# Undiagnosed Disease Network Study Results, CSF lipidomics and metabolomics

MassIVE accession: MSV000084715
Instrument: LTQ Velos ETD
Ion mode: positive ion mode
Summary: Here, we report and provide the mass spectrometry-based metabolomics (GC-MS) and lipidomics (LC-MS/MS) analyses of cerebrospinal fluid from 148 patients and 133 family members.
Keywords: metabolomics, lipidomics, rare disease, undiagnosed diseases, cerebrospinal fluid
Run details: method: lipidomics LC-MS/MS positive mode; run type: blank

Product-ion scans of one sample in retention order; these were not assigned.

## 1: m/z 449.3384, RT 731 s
* [141.1114, 14%]
* [290.1271, 9%]
* [291.2250, 14%]
* [307.3435, 8%]
* [361.2601, 9%]
* [365.0563, 9%]
* [387.2090, 6%]
* [389.0790, 20%]
* [390.1035, 7%]
* [391.2357, 19%]
* [405.1862, 6%]
* [407.1408, 7%]
* [413.2502, 11%]
* [414.1591, 8%]
* [431.2726, 68%]
* [432.1505, 20%]
* [433.0430, 100%]
* [440.6643, 6%]

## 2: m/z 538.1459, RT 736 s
* [283.1949, 7%]
* [408.3364, 6%]
* [419.7610, 7%]
* [449.2758, 7%]
* [453.0204, 21%]
* [461.8268, 6%]
* [478.0772, 24%]
* [479.1213, 18%]
* [480.2630, 16%]
* [494.1267, 10%]
* [502.0016, 6%]
* [503.2611, 9%]
* [505.2528, 12%]
* [519.4313, 21%]
* [520.4204, 53%]
* [521.1843, 100%]
* [529.2502, 6%]
* [529.9155, 8%]

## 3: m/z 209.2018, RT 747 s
* [113.1467, 6%]
* [121.1084, 5%]
* [123.1267, 5%]
* [133.0667, 4%]
* [135.1563, 4%]
* [137.1324, 3%]
* [139.1568, 33%]
* [149.1022, 52%]
* [151.0637, 10%]
* [152.1206, 23%]
* [163.1652, 5%]
* [166.1277, 7%]
* [167.1525, 43%]
* [191.0837, 100%]

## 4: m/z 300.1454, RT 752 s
* [137.9706, 7%]
* [211.1776, 5%]
* [219.1466, 4%]
* [223.2015, 6%]
* [239.1599, 5%]
* [240.0853, 18%]
* [241.1824, 14%]
* [254.2230, 9%]
* [264.2520, 8%]
* [265.3130, 6%]
* [272.1099, 8%]
* [282.1863, 42%]
* [283.2238, 100%]

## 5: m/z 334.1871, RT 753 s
* [99.1149, 15%]
* [101.0368, 42%]
* [109.0940, 23%]
* [113.0965, 26%]
* [115.1060, 33%]
* [123.1584, 14%]
* [125.0621, 14%]
* [131.1617, 12%]
* [149.0250, 30%]
* [157.1249, 12%]
* [167.1671, 18%]
* [169.0686, 22%]
* [171.1460, 32%]
* [257.1993, 12%]
* [271.2383, 12%]
* [299.2615, 25%]
* [316.2979, 45%]
* [317.1510, 100%]

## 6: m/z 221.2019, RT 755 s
* [109.1342, 3%]
* [113.1271, 4%]
* [127.1462, 3%]
* [133.0528, 9%]
* [137.1594, 4%]
* [161.0962, 15%]
* [162.1330, 5%]
* [163.1667, 15%]
* [165.1793, 14%]
* [175.2089, 32%]
* [177.1465, 2%]
* [178.1989, 4%]
* [179.1191, 12%]
* [189.2419, 2%]
* [193.1896, 9%]
* [203.1102, 100%]
* [204.0650, 22%]
* [216.1744, 2%]

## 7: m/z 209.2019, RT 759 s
* [113.1258, 8%]
* [121.0913, 4%]
* [125.1582, 2%]
* [133.1742, 3%]
* [135.1192, 6%]
* [139.0676, 19%]
* [147.1252, 3%]
* [149.1000, 60%]
* [152.1810, 21%]
* [153.1191, 13%]
* [163.1641, 7%]
* [166.1326, 8%]
* [167.1456, 34%]
* [173.0907, 5%]
* [191.0743, 100%]
* [192.1828, 15%]

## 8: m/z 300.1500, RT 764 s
* [138.0873, 4%]
* [215.1623, 9%]
* [218.1524, 5%]
* [237.1222, 4%]
* [240.1613, 8%]
* [241.1354, 4%]
* [242.2039, 4%]
* [254.0565, 5%]
* [255.9185, 4%]
* [258.1756, 5%]
* [259.1884, 6%]
* [282.2745, 43%]
* [283.2342, 100%]
* [284.0637, 7%]

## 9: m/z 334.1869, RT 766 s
* [97.1165, 30%]
* [99.0449, 15%]
* [101.1297, 44%]
* [109.1226, 23%]
* [111.0280, 12%]
* [113.1212, 25%]
* [115.1256, 21%]
* [123.1454, 17%]
* [149.0949, 14%]
* [157.1203, 20%]
* [167.1646, 13%]
* [169.1120, 17%]
* [171.1415, 31%]
* [271.1728, 10%]
* [275.1526, 13%]
* [299.2452, 21%]
* [316.2344, 38%]
* [317.1717, 100%]

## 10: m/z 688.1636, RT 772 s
* [147.0664, 11%]
* [149.0455, 29%]
* [221.0857, 12%]
* [223.0643, 35%]
* [225.0435, 10%]
* [281.0523, 31%]
* [299.0632, 22%]
* [326.9660, 14%]
* [341.0193, 15%]
* [344.9783, 12%]
* [355.0710, 24%]
* [359.0302, 12%]
* [400.9860, 100%]
* [415.0381, 50%]
* [418.9973, 26%]
* [460.9528, 22%]
* [475.0055, 19%]
* [489.0568, 25%]

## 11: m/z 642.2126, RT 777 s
* [109.9821, 3%]
* [149.0457, 6%]
* [221.0841, 5%]
* [223.0651, 11%]
* [237.0803, 46%]
* [266.9995, 10%]
* [281.0519, 23%]
* [285.0110, 17%]
* [299.0618, 12%]
* [316.0829, 3%]
* [316.8160, 3%]
* [341.0195, 19%]
* [355.0711, 100%]
* [359.0290, 11%]
* [371.1043, 4%]
* [415.3594, 3%]
* [521.6674, 3%]
* [584.7032, 3%]

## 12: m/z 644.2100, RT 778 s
* [223.0726, 9%]
* [224.0902, 2%]
* [225.0393, 4%]
* [355.0689, 9%]
* [356.2296, 6%]
* [357.1273, 13%]
* [371.1589, 12%]
* [372.0590, 8%]
* [373.0835, 30%]
* [445.0209, 4%]
* [446.2622, 5%]
* [447.1839, 16%]
* [579.0338, 3%]
* [594.2270, 14%]
* [595.1409, 100%]
* [608.4685, 2%]
* [609.1704, 14%]
* [626.8527, 2%]

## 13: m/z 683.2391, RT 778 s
* [267.0958, 22%]
* [391.1964, 27%]
* [393.2461, 25%]
* [435.3203, 18%]
* [441.1809, 21%]
* [509.1416, 36%]
* [553.5015, 25%]
* [567.1929, 19%]
* [595.0908, 100%]
* [596.0208, 37%]
* [598.4053, 19%]
* [623.2907, 94%]
* [625.2814, 64%]
* [639.2193, 61%]
* [647.4192, 19%]
* [651.2299, 29%]
* [665.4360, 91%]
* [674.6448, 18%]

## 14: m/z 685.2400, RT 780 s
* [356.1351, 18%]
* [395.2613, 21%]
* [423.2447, 21%]
* [425.3297, 18%]
* [430.2563, 23%]
* [453.3853, 25%]
* [467.2434, 17%]
* [468.3194, 16%]
* [570.7133, 38%]
* [583.4501, 27%]
* [600.2659, 16%]
* [611.4081, 19%]
* [625.3077, 48%]
* [627.3517, 38%]
* [649.2723, 35%]
* [666.9153, 22%]
* [667.6041, 100%]
* [668.6561, 70%]

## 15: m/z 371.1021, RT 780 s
* [149.0454, 5%]
* [267.0000, 61%]
* [268.9798, 4%]
* [281.0522, 10%]
* [285.0108, 100%]
* [299.0628, 5%]
* [339.0389, 4%]
* [355.0712, 85%]

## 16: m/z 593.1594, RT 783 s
* [281.1296, 2%]
* [355.0468, 100%]
* [355.9843, 2%]
* [371.0436, 18%]
* [533.2001, 5%]
* [534.6050, 2%]
* [535.2839, 4%]
* [575.0696, 11%]
* [576.1720, 5%]
* [577.0912, 10%]
* [584.8715, 16%]
* [585.5864, 4%]

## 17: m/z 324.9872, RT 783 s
* [309.9641, 1%]
* [324.9878, 100%]

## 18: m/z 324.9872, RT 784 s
* [123.1258, 7%]
* [137.1660, 6%]
* [179.1910, 6%]
* [181.1541, 7%]
* [237.1535, 14%]
* [239.1702, 6%]
* [251.0216, 10%]
* [263.2154, 8%]
* [264.3039, 8%]
* [265.2245, 30%]
* [267.2021, 27%]
* [269.0137, 5%]
* [279.3149, 19%]
* [280.9831, 11%]
* [289.2055, 13%]
* [297.0624, 9%]
* [306.2213, 11%]
* [307.1811, 100%]

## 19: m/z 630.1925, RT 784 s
* [149.0452, 2%]
* [207.0333, 5%]
* [223.0645, 45%]
* [225.0436, 12%]
* [267.0001, 12%]
* [281.0522, 29%]
* [285.0107, 21%]
* [297.0827, 3%]
* [299.0619, 19%]
* [341.0184, 9%]
* [355.0710, 100%]
* [359.0293, 5%]
* [371.1018, 5%]
* [429.0892, 2%]

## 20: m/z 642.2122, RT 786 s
* [149.0462, 7%]
* [187.1191, 6%]
* [223.0640, 13%]
* [237.0801, 46%]
* [266.9970, 9%]
* [271.0732, 5%]
* [281.0522, 13%]
* [282.1045, 6%]
* [285.0108, 18%]
* [299.0645, 9%]
* [341.0208, 15%]
* [355.0713, 100%]
* [359.0294, 9%]
* [444.2220, 5%]
* [485.4024, 7%]
* [486.2920, 6%]
* [494.8489, 6%]
* [522.4446, 5%]

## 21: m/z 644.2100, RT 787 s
* [223.0359, 5%]
* [225.1214, 5%]
* [355.1714, 6%]
* [356.1367, 2%]
* [357.1398, 9%]
* [371.1823, 13%]
* [372.1230, 6%]
* [373.1626, 21%]
* [445.2119, 4%]
* [446.3456, 3%]
* [447.1913, 17%]
* [459.3457, 2%]
* [494.2336, 2%]
* [579.2352, 5%]
* [594.3135, 14%]
* [595.2095, 100%]
* [609.1833, 21%]
* [627.4093, 3%]

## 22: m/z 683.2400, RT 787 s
* [333.1396, 26%]
* [409.4286, 24%]
* [439.3239, 48%]
* [453.3108, 23%]
* [460.9799, 38%]
* [553.3218, 56%]
* [568.9471, 41%]
* [595.0373, 100%]
* [596.0240, 41%]
* [597.9185, 31%]
* [609.3749, 23%]
* [622.5466, 26%]
* [623.2122, 85%]
* [625.1981, 56%]
* [639.2476, 64%]
* [665.3173, 60%]
* [667.3760, 21%]
* [674.1008, 26%]

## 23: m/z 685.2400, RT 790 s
* [367.1007, 8%]
* [429.1448, 6%]
* [430.0672, 10%]
* [439.3901, 9%]
* [468.0361, 8%]
* [535.3000, 7%]
* [553.2635, 8%]
* [567.4682, 6%]
* [570.5063, 10%]
* [597.1254, 9%]
* [600.3746, 20%]
* [603.1808, 7%]
* [625.1159, 20%]
* [626.9440, 15%]
* [649.0371, 8%]
* [666.6812, 19%]
* [667.4948, 100%]
* [668.6310, 54%]

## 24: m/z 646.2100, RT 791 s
* [357.0785, 12%]
* [373.1280, 26%]
* [375.1727, 8%]
* [448.3819, 10%]
* [460.4704, 10%]
* [516.1349, 11%]
* [545.0610, 11%]
* [561.3015, 20%]
* [586.2419, 9%]
* [588.2423, 19%]
* [589.2493, 8%]
* [596.6717, 23%]
* [597.3240, 76%]
* [601.8931, 15%]
* [611.3275, 30%]
* [628.2924, 50%]
* [629.6077, 100%]
* [637.6914, 47%]

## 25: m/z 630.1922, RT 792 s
* [122.9979, 2%]
* [223.0644, 44%]
* [225.0430, 15%]
* [266.9999, 9%]
* [281.0521, 24%]
* [285.0100, 18%]
* [294.7381, 3%]
* [299.0620, 14%]
* [341.0215, 7%]
* [355.0707, 100%]
* [359.0286, 5%]
* [371.1031, 4%]
* [520.2847, 3%]

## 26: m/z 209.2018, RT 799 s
* [113.1182, 4%]
* [137.1573, 4%]
* [139.1123, 25%]
* [149.0726, 38%]
* [152.1956, 29%]
* [153.1550, 17%]
* [163.1671, 8%]
* [165.1188, 4%]
* [166.1627, 6%]
* [167.1371, 43%]
* [181.0680, 4%]
* [182.1913, 34%]
* [191.0680, 100%]
* [192.1927, 15%]

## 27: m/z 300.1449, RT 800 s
* [138.0775, 6%]
* [169.1573, 8%]
* [187.0859, 4%]
* [200.1281, 7%]
* [211.2350, 8%]
* [212.1861, 4%]
* [225.0711, 4%]
* [240.0580, 15%]
* [241.0997, 6%]
* [254.2047, 7%]
* [255.2070, 7%]
* [256.1265, 6%]
* [258.0885, 14%]
* [259.0101, 4%]
* [264.2312, 9%]
* [265.2372, 5%]
* [282.2466, 46%]
* [283.1224, 100%]

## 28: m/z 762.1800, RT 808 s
* [147.0660, 17%]
* [149.0452, 42%]
* [167.0567, 4%]
* [207.0341, 3%]
* [221.0849, 31%]
* [225.0439, 6%]
* [239.0957, 8%]
* [281.0521, 9%]
* [299.0629, 6%]
* [341.0170, 3%]
* [355.0712, 9%]
* [400.9856, 22%]
* [415.0384, 10%]
* [418.9960, 5%]
* [460.9520, 28%]
* [534.9714, 100%]
* [549.0244, 5%]
* [623.0394, 3%]

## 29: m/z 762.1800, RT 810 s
* [711.1125, 22%]
* [726.4968, 18%]
* [727.1827, 100%]

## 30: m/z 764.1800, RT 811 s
* [119.1366, 22%]
* [138.9698, 23%]
* [149.0454, 56%]
* [212.9659, 26%]
* [261.8455, 22%]
* [311.3439, 23%]
* [424.2688, 21%]
* [429.1925, 20%]
* [461.9581, 26%]
* [462.9474, 28%]
* [536.9716, 100%]
* [562.4459, 23%]
* [689.0744, 29%]
* [755.1617, 25%]

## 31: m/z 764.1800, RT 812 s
* [713.1585, 17%]
* [727.8035, 6%]
* [729.1028, 100%]
* [729.7920, 4%]

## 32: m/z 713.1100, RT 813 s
* [147.0661, 25%]
* [149.0454, 65%]
* [151.0422, 10%]
* [221.0851, 38%]
* [222.0869, 8%]
* [223.0811, 11%]
* [225.0422, 8%]
* [239.0953, 10%]
* [281.0529, 8%]
* [401.9900, 9%]
* [402.9840, 21%]
* [417.0350, 6%]
* [460.9553, 14%]
* [461.9549, 7%]
* [462.9510, 25%]
* [534.9760, 19%]
* [535.9705, 29%]
* [536.9705, 100%]

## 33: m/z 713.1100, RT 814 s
* [221.0072, 16%]
* [223.1123, 6%]
* [415.0344, 5%]
* [417.0714, 7%]
* [467.3608, 6%]
* [489.1597, 14%]
* [490.1368, 9%]
* [491.0621, 22%]
* [536.9615, 6%]
* [549.1061, 6%]
* [550.0473, 7%]
* [551.0735, 39%]
* [623.2161, 10%]
* [624.1580, 15%]
* [625.0552, 100%]
* [653.3563, 6%]
* [655.2200, 7%]
* [695.3170, 7%]

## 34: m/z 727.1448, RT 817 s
* [367.0941, 6%]
* [483.3386, 7%]
* [539.4427, 8%]
* [571.1490, 5%]
* [597.3939, 8%]
* [639.4513, 9%]
* [641.1627, 6%]
* [642.0938, 16%]
* [642.9539, 8%]
* [665.1690, 7%]
* [667.0992, 21%]
* [669.2574, 13%]
* [683.5493, 8%]
* [691.2218, 16%]
* [708.8081, 6%]
* [709.4250, 24%]
* [710.9776, 100%]
* [718.1146, 16%]

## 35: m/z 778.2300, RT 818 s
* [281.1512, 4%]
* [299.0392, 4%]
* [355.0605, 5%]
* [371.0638, 9%]
* [372.0670, 6%]
* [373.0593, 10%]
* [389.1934, 4%]
* [429.1433, 6%]
* [431.0881, 8%]
* [445.2659, 7%]
* [447.1548, 8%]
* [503.0722, 9%]
* [504.1552, 7%]
* [505.1827, 16%]
* [520.1934, 4%]
* [521.1707, 6%]
* [742.0067, 18%]
* [743.1263, 100%]

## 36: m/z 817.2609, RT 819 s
* [283.0794, 7%]
* [343.1821, 5%]
* [352.9055, 8%]
* [441.2474, 5%]
* [495.5552, 6%]
* [521.0490, 9%]
* [594.9536, 17%]
* [657.3655, 6%]
* [661.1003, 5%]
* [685.1902, 5%]
* [713.8134, 6%]
* [715.2324, 5%]
* [729.2476, 6%]
* [731.9594, 8%]
* [755.8391, 5%]
* [757.1600, 21%]
* [799.5129, 100%]
* [800.7187, 31%]

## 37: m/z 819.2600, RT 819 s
* [267.1859, 22%]
* [325.1034, 20%]
* [349.0931, 19%]
* [374.9718, 79%]
* [389.1093, 18%]
* [401.3239, 25%]
* [449.0398, 35%]
* [557.1934, 38%]
* [581.4319, 26%]
* [627.7798, 21%]
* [666.5900, 19%]
* [734.1878, 23%]
* [757.0754, 47%]
* [758.9846, 33%]
* [760.2024, 20%]
* [781.3809, 21%]
* [801.4280, 100%]
* [802.9145, 58%]

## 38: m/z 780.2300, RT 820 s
* [357.1246, 8%]
* [371.1414, 6%]
* [372.4359, 5%]
* [373.2083, 11%]
* [374.1974, 9%]
* [431.1188, 11%]
* [432.1744, 6%]
* [446.2307, 5%]
* [447.2145, 11%]
* [449.2082, 5%]
* [505.2513, 22%]
* [506.1981, 8%]
* [507.2087, 18%]
* [523.2723, 9%]
* [743.0904, 5%]
* [743.8227, 12%]
* [744.6352, 32%]
* [745.2960, 100%]

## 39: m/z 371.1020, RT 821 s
* [149.0455, 6%]
* [266.9998, 66%]
* [268.9790, 4%]
* [281.0521, 12%]
* [285.0106, 100%]
* [299.0623, 6%]
* [339.0389, 4%]
* [355.0709, 83%]

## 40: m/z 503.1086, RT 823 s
* [147.0661, 32%]
* [149.0454, 88%]
* [167.0559, 11%]
* [221.0851, 24%]
* [225.0439, 2%]
* [239.0957, 6%]
* [281.0522, 100%]
* [299.0626, 63%]
* [326.9670, 26%]
* [341.0191, 23%]
* [344.9775, 32%]
* [359.0296, 11%]
* [415.0383, 46%]

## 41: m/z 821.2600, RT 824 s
* [328.9452, 42%]
* [377.0381, 30%]
* [451.1666, 97%]
* [559.2106, 80%]
* [589.4207, 34%]
* [621.4391, 34%]
* [675.4702, 68%]
* [691.5101, 58%]
* [701.3552, 48%]
* [736.5322, 100%]
* [744.4416, 40%]
* [747.4825, 37%]
* [759.5999, 44%]
* [762.9122, 33%]
* [802.4837, 40%]
* [803.6853, 46%]
* [804.6105, 38%]
* [806.1575, 42%]

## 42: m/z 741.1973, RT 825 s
* [281.0988, 41%]
* [299.1123, 12%]
* [341.0018, 6%]
* [355.1747, 7%]
* [429.0884, 69%]
* [457.2865, 7%]
* [502.2147, 10%]
* [503.1847, 100%]
* [639.3699, 10%]
* [656.2404, 8%]
* [681.3768, 17%]
* [683.0154, 13%]
* [697.4564, 9%]
* [705.3770, 8%]
* [722.9233, 15%]
* [723.7653, 18%]
* [724.4957, 11%]
* [725.3139, 7%]

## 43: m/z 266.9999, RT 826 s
* [123.0809, 1%]
* [169.0863, 1%]
* [250.9695, 3%]
* [251.9815, 1%]
* [267.0003, 100%]

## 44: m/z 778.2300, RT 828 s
* [222.9460, 4%]
* [281.1132, 4%]
* [297.0586, 5%]
* [355.0836, 4%]
* [356.0767, 4%]
* [357.1691, 7%]
* [371.1039, 10%]
* [373.0747, 8%]
* [431.0880, 7%]
* [445.1520, 5%]
* [446.1407, 3%]
* [447.1778, 5%]
* [503.2136, 5%]
* [504.0641, 6%]
* [505.1912, 13%]
* [521.0768, 11%]
* [741.9498, 7%]
* [743.1229, 100%]

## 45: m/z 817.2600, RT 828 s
* [239.1768, 16%]
* [281.1865, 31%]
* [341.3826, 15%]
* [353.3180, 16%]
* [367.0295, 19%]
* [374.2093, 24%]
* [579.4523, 18%]
* [595.0486, 22%]
* [628.4851, 26%]
* [647.4536, 25%]
* [702.0132, 18%]
* [702.7542, 35%]
* [732.0152, 82%]
* [732.9106, 15%]
* [741.5913, 28%]
* [787.6400, 15%]
* [790.9865, 29%]
* [800.4214, 100%]

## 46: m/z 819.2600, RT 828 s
* [295.0540, 13%]
* [355.9223, 24%]
* [375.0681, 100%]
* [375.6742, 19%]
* [445.2672, 20%]
* [521.3274, 38%]
* [557.2488, 9%]
* [596.2798, 11%]
* [597.2594, 24%]
* [608.6125, 5%]
* [653.0564, 6%]
* [734.2358, 22%]
* [739.1838, 22%]
* [761.5516, 40%]
* [789.2734, 26%]
* [802.6718, 43%]

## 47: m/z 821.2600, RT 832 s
* [271.0772, 26%]
* [313.2968, 19%]
* [360.7624, 19%]
* [371.4221, 23%]
* [374.8355, 21%]
* [376.0293, 32%]
* [531.2232, 20%]
* [540.7451, 20%]
* [588.9423, 18%]
* [671.3206, 18%]
* [719.9870, 19%]
* [736.0447, 37%]
* [761.4327, 22%]
* [763.3493, 42%]
* [777.9099, 21%]
* [785.5241, 40%]
* [803.6349, 68%]
* [804.8507, 100%]

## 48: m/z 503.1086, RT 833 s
* [103.0276, 4%]
* [111.8587, 3%]
* [118.9047, 4%]
* [133.0863, 4%]
* [147.0664, 25%]
* [149.0455, 83%]
* [167.0558, 7%]
* [221.0848, 25%]
* [239.0973, 5%]
* [281.0523, 100%]
* [299.0625, 60%]
* [326.9667, 26%]
* [341.0199, 17%]
* [344.9776, 33%]
* [359.0325, 12%]
* [399.0332, 4%]
* [415.0388, 40%]
* [465.3131, 4%]

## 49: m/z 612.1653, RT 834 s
* [147.0661, 30%]
* [149.0454, 100%]
* [167.0562, 10%]
* [207.0302, 3%]
* [221.0849, 12%]
* [223.0641, 4%]
* [225.0453, 3%]
* [239.0943, 3%]
* [281.0520, 16%]
* [299.0634, 10%]
* [324.9861, 2%]
* [341.0189, 12%]
* [355.0711, 12%]
* [359.0276, 8%]
* [400.9859, 40%]
* [418.9971, 9%]
* [458.9738, 10%]
* [475.0045, 30%]

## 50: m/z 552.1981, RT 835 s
* [221.0833, 8%]
* [223.0647, 40%]
* [225.0435, 13%]
* [239.0947, 7%]
* [266.9996, 11%]
* [281.0521, 29%]
* [285.0110, 20%]
* [299.0638, 16%]
* [341.0185, 12%]
* [355.0710, 100%]
* [359.0291, 8%]
* [365.2645, 5%]
* [387.8913, 5%]
* [417.4838, 5%]
* [418.1700, 5%]
* [465.1324, 5%]
* [467.4413, 5%]
* [525.5244, 4%]

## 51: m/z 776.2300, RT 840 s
* [281.0902, 10%]
* [297.0985, 12%]
* [355.0607, 10%]
* [371.1196, 18%]
* [389.1919, 3%]
* [429.1301, 12%]
* [445.0504, 17%]
* [503.0999, 24%]
* [519.1331, 11%]
* [691.1744, 11%]
* [713.1684, 3%]
* [716.3705, 8%]
* [718.3970, 9%]
* [734.6927, 4%]
* [739.4070, 10%]
* [741.0637, 100%]
* [758.4328, 12%]
* [759.5931, 19%]

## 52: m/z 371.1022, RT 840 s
* [149.0453, 5%]
* [267.0000, 61%]
* [268.9784, 3%]
* [281.0519, 11%]
* [285.0108, 100%]
* [299.0627, 6%]
* [339.0416, 3%]
* [355.0710, 50%]

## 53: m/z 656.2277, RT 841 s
* [134.9586, 4%]
* [149.0462, 5%]
* [221.0855, 5%]
* [223.0644, 10%]
* [225.0414, 4%]
* [251.0944, 5%]
* [267.0012, 12%]
* [281.0527, 19%]
* [285.0111, 22%]
* [299.0615, 11%]
* [341.0195, 18%]
* [355.0709, 100%]
* [359.0296, 9%]
* [371.1035, 5%]
* [400.9822, 4%]
* [429.0851, 4%]
* [460.0883, 4%]
* [500.7305, 3%]

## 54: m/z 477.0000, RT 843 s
* [213.1989, 6%]
* [327.2358, 6%]
* [357.0410, 15%]
* [363.2744, 7%]
* [388.0731, 6%]
* [389.3524, 12%]
* [400.2061, 6%]
* [403.1538, 6%]
* [405.3325, 8%]
* [416.6851, 17%]
* [417.3008, 21%]
* [419.0140, 10%]
* [432.3169, 7%]
* [433.2398, 7%]
* [459.2876, 100%]
* [460.1256, 41%]
* [460.9781, 13%]
* [461.9830, 8%]

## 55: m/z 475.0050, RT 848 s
* [172.1835, 31%]
* [253.2210, 17%]
* [303.2258, 18%]
* [325.1360, 16%]
* [355.2251, 19%]
* [357.1412, 21%]
* [390.0347, 19%]
* [400.8857, 38%]
* [415.1900, 78%]
* [417.2142, 69%]
* [418.3375, 34%]
* [419.3524, 33%]
* [430.7566, 16%]
* [440.2856, 22%]
* [456.5280, 41%]
* [457.2755, 100%]
* [459.9631, 31%]
* [467.1551, 22%]

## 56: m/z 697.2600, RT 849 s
* [435.2220, 19%]
* [474.9946, 20%]
* [509.2656, 18%]
* [535.0757, 16%]
* [546.9734, 17%]
* [567.0478, 20%]
* [608.8226, 34%]
* [609.7542, 35%]
* [612.0093, 38%]
* [613.0479, 33%]
* [637.1710, 70%]
* [639.1416, 37%]
* [653.2526, 34%]
* [661.2501, 29%]
* [678.7037, 17%]
* [679.3456, 100%]
* [679.9510, 27%]
* [680.6275, 54%]

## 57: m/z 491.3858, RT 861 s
* [123.1166, 15%]
* [132.9882, 20%]
* [133.0853, 21%]
* [164.9218, 41%]
* [235.0467, 15%]
* [236.7448, 14%]
* [305.7047, 15%]
* [320.2034, 14%]
* [357.1484, 33%]
* [371.1641, 100%]
* [379.3873, 15%]
* [411.8574, 13%]
* [453.9253, 14%]
* [473.3073, 16%]

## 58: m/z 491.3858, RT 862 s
* [270.3095, 13%]
* [341.0847, 11%]
* [361.3495, 10%]
* [403.1082, 27%]
* [406.9624, 22%]
* [415.1074, 12%]
* [417.2006, 19%]
* [430.5280, 12%]
* [431.2487, 32%]
* [432.2132, 15%]
* [433.1922, 38%]
* [446.6705, 8%]
* [447.3867, 9%]
* [455.3190, 12%]
* [456.2739, 8%]
* [473.1866, 100%]
* [474.2253, 35%]
* [482.8810, 63%]

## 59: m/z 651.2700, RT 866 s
* [407.3755, 19%]
* [419.2136, 17%]
* [431.2853, 20%]
* [505.2702, 21%]
* [539.3768, 18%]
* [566.2147, 41%]
* [567.0320, 26%]
* [575.2102, 21%]
* [577.2753, 55%]
* [589.1299, 23%]
* [591.1201, 100%]
* [592.7150, 43%]
* [593.4465, 68%]
* [607.3155, 24%]
* [614.8853, 25%]
* [621.2555, 21%]
* [633.2960, 70%]
* [634.4534, 17%]

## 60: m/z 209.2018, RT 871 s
* [109.1379, 3%]
* [111.1339, 3%]
* [113.0607, 2%]
* [124.0881, 10%]
* [133.1047, 6%]
* [135.1440, 6%]
* [149.0399, 59%]
* [153.1471, 8%]
* [163.0526, 13%]
* [165.1196, 3%]
* [166.1790, 7%]
* [167.1666, 33%]
* [173.2256, 2%]
* [181.1239, 4%]
* [182.1787, 49%]
* [190.0396, 2%]
* [191.0988, 100%]
* [192.2057, 12%]

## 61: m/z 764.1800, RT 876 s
* [657.0699, 10%]
* [728.5371, 3%]
* [729.1801, 9%]
* [745.0441, 3%]
* [746.5630, 50%]
* [747.1655, 100%]
* [747.9066, 4%]

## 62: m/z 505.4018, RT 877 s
* [283.0622, 10%]
* [299.0831, 6%]
* [329.2188, 5%]
* [385.0931, 10%]
* [405.2246, 5%]
* [417.0639, 8%]
* [420.4850, 13%]
* [429.3340, 5%]
* [431.2423, 8%]
* [445.1996, 22%]
* [446.2866, 7%]
* [447.3911, 19%]
* [469.2705, 8%]
* [470.2340, 9%]
* [487.2910, 55%]
* [488.2841, 31%]
* [491.9658, 6%]
* [497.1038, 100%]

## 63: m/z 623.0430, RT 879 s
* [221.0908, 3%]
* [401.0618, 15%]
* [460.9745, 6%]
* [534.9590, 100%]
* [563.1619, 4%]
* [605.3848, 5%]
* [614.9632, 3%]

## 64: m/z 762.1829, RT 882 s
* [147.0660, 17%]
* [149.0453, 45%]
* [221.0850, 13%]
* [225.0440, 5%]
* [281.0524, 11%]
* [299.0625, 6%]
* [341.0196, 6%]
* [344.9782, 4%]
* [355.0710, 10%]
* [400.9860, 36%]
* [415.0389, 8%]
* [418.9965, 8%]
* [460.9533, 30%]
* [475.0058, 10%]
* [489.0583, 5%]
* [534.9719, 100%]
* [549.0235, 8%]
* [567.0334, 5%]

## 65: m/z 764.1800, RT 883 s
* [507.0081, 3%]
* [580.9802, 4%]
* [657.1517, 6%]
* [713.1989, 3%]
* [729.0318, 49%]
* [745.3724, 4%]
* [746.9890, 100%]
* [747.8041, 3%]

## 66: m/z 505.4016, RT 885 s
* [371.1877, 8%]
* [375.2618, 14%]
* [385.1800, 11%]
* [405.3351, 7%]
* [420.1515, 8%]
* [421.0496, 13%]
* [429.3823, 10%]
* [445.1620, 28%]
* [447.1615, 22%]
* [447.9633, 13%]
* [461.2348, 9%]
* [469.3286, 13%]
* [470.1978, 10%]
* [487.3066, 73%]
* [488.3417, 36%]
* [489.1735, 12%]
* [496.8696, 100%]
* [497.5036, 46%]

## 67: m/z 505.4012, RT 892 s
* [255.2730, 8%]
* [282.9350, 7%]
* [362.2302, 7%]
* [375.1043, 8%]
* [391.9558, 6%]
* [405.0766, 12%]
* [417.1973, 14%]
* [421.0308, 14%]
* [445.2934, 27%]
* [447.1779, 33%]
* [448.2321, 7%]
* [461.2797, 8%]
* [469.3763, 11%]
* [470.2098, 13%]
* [487.3122, 71%]
* [488.2781, 42%]
* [489.1021, 13%]
* [496.9708, 100%]

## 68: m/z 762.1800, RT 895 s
* [147.0664, 8%]
* [149.0453, 29%]
* [221.0850, 16%]
* [223.0647, 26%]
* [225.0441, 8%]
* [281.0523, 28%]
* [285.0103, 8%]
* [299.0629, 15%]
* [341.0184, 12%]
* [355.0711, 54%]
* [400.9859, 100%]
* [415.0383, 35%]
* [418.9965, 26%]
* [460.9524, 11%]
* [475.0053, 49%]
* [489.0574, 55%]
* [534.9720, 16%]
* [563.0756, 12%]

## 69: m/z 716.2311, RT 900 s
* [147.0663, 3%]
* [149.0456, 11%]
* [207.0334, 4%]
* [221.0859, 5%]
* [223.0644, 15%]
* [225.0437, 8%]
* [237.0804, 68%]
* [267.0001, 13%]
* [281.0524, 27%]
* [285.0108, 22%]
* [299.0632, 15%]
* [311.0991, 3%]
* [341.0192, 48%]
* [355.0715, 100%]
* [359.0302, 28%]
* [371.1029, 5%]
* [415.0355, 3%]
* [429.0905, 16%]

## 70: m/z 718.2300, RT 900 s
* [149.0455, 17%]
* [223.0645, 19%]
* [237.0802, 87%]
* [238.0806, 24%]
* [239.0767, 35%]
* [281.0522, 31%]
* [283.0492, 20%]
* [285.0107, 21%]
* [287.0074, 16%]
* [341.0186, 36%]
* [342.0195, 19%]
* [343.0161, 48%]
* [355.0711, 84%]
* [356.0721, 45%]
* [357.0690, 100%]
* [359.0292, 27%]
* [361.0281, 28%]
* [431.0881, 19%]

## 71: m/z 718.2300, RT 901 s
* [297.1740, 4%]
* [355.0419, 6%]
* [356.0841, 4%]
* [357.1020, 9%]
* [371.1032, 8%]
* [372.1052, 5%]
* [373.1534, 10%]
* [429.1270, 16%]
* [430.1384, 14%]
* [431.1076, 41%]
* [445.1418, 14%]
* [446.1871, 10%]
* [447.1566, 26%]
* [521.2844, 5%]
* [653.0746, 12%]
* [668.4726, 22%]
* [669.1772, 100%]
* [683.1706, 46%]

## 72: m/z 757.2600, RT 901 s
* [339.0769, 34%]
* [394.7697, 39%]
* [405.2737, 39%]
* [497.4708, 32%]
* [505.2678, 49%]
* [597.3303, 45%]
* [598.9751, 39%]
* [607.1381, 36%]
* [611.5501, 42%]
* [615.3499, 41%]
* [627.2841, 35%]
* [671.8475, 81%]
* [672.5919, 31%]
* [681.1857, 30%]
* [697.3904, 100%]
* [699.6356, 75%]
* [735.2598, 37%]
* [739.2028, 33%]

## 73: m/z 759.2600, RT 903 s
* [469.0925, 54%]
* [529.3657, 33%]
* [557.1914, 48%]
* [625.5647, 36%]
* [629.4688, 27%]
* [631.2076, 28%]
* [641.4052, 45%]
* [662.6118, 30%]
* [675.2070, 29%]
* [682.4797, 56%]
* [683.6217, 46%]
* [699.5276, 91%]
* [701.2434, 26%]
* [715.4134, 61%]
* [726.7786, 30%]
* [736.7875, 45%]
* [741.2036, 100%]
* [750.8022, 73%]

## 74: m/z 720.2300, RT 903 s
* [237.0802, 57%]
* [238.0817, 36%]
* [239.0767, 51%]
* [268.9966, 21%]
* [283.0487, 24%]
* [287.0095, 27%]
* [301.0600, 26%]
* [341.0198, 21%]
* [342.0208, 21%]
* [343.0181, 55%]
* [344.0168, 23%]
* [345.0155, 24%]
* [355.0701, 40%]
* [356.0718, 38%]
* [357.0688, 100%]
* [358.0684, 48%]
* [359.0645, 47%]
* [361.0265, 27%]
